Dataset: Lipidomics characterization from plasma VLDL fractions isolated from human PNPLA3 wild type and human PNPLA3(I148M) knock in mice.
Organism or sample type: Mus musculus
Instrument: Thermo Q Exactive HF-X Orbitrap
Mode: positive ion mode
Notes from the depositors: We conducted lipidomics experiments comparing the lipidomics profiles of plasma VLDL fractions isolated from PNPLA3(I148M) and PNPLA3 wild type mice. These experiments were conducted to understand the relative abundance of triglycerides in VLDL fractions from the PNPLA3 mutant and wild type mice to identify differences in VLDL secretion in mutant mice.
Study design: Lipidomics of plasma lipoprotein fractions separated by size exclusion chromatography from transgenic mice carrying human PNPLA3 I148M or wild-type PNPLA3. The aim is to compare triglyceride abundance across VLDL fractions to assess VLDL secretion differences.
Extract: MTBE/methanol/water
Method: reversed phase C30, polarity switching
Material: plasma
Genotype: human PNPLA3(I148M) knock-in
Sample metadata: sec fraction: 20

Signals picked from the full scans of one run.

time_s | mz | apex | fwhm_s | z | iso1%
1350 | 970.884 | 1.8e5 | 4 | - | -
1350 | 278.160 | 1.5e5 | 23 | - | -
1350 | 496.385 | 1.5e5 | 9 | - | -
1351 | 911.807 | 5.2e5 | 6 | 1 | 59
1351 | 275.123 | 5.0e5 | 60 | - | -
1351 | 956.865 | 5.0e5 | 6 | 1 | 52
1351 | 709.614 | 4.6e5 | 23 | - | -
1351 | 977.887 | 4.1e5 | 7 | 1 | 70
1351 | 325.260 | 1.7e5 | 14 | - | -
1351 | 341.157 | 1.6e5 | 15 | - | -
1351 | 701.729 | 1.6e5 | 19 | - | -
1351 | 272.186 | 1.3e5 | 13 | - | -
1352 | 1022.103 | 2.0e5 | 31 | - | -
1352 | 457.277 | 1.9e5 | 60 | - | -
1352 | 994.072 | 1.7e5 | 17 | - | -
1352 | 301.126 | 1.4e5 | 13 | - | -
1353 | 332.149 | 1.5e5 | 14 | - | -
1353 | 248.112 | 1.4e5 | 13 | - | -
1353 | 266.173 | 3.2e5 | 62 | - | -
1353 | 261.196 | 2.0e5 | 25 | - | -
1353 | 745.756 | 2.0e5 | 67 | - | -
1353 | 221.101 | 1.9e5 | 56 | - | -
1353 | 227.187 | 1.8e5 | 20 | - | -
1353 | 990.866 | 1.4e5 | 10 | - | -
1353 | 963.835 | 1.4e5 | 4 | - | -
1353 | 549.482 | 1.3e5 | 7 | - | -
1353 | 337.160 | 1.3e5 | 8 | - | -
1353 | 327.202 | 1.3e5 | 8 | - | -
1353 | 354.285 | 1.2e5 | 10 | - | -
1354 | 1127.124 | 1.9e5 | 21 | - | -
1354 | 518.260 | 1.7e5 | 22 | - | -
1354 | 232.165 | 1.4e5 | 8 | - | -
1355 | 726.611 | 2.6e5 | 60 | - | -
1355 | 308.243 | 2.2e5 | 63 | - | -
1355 | 356.285 | 1.9e5 | 28 | - | -
1355 | 547.289 | 1.9e5 | 10 | - | -
1355 | 212.176 | 1.8e5 | 29 | - | -
1355 | 407.335 | 1.6e5 | 13 | - | -
1355 | 288.130 | 1.6e5 | 7 | - | -
1355 | 1071.939 | 1.5e5 | 8 | - | -
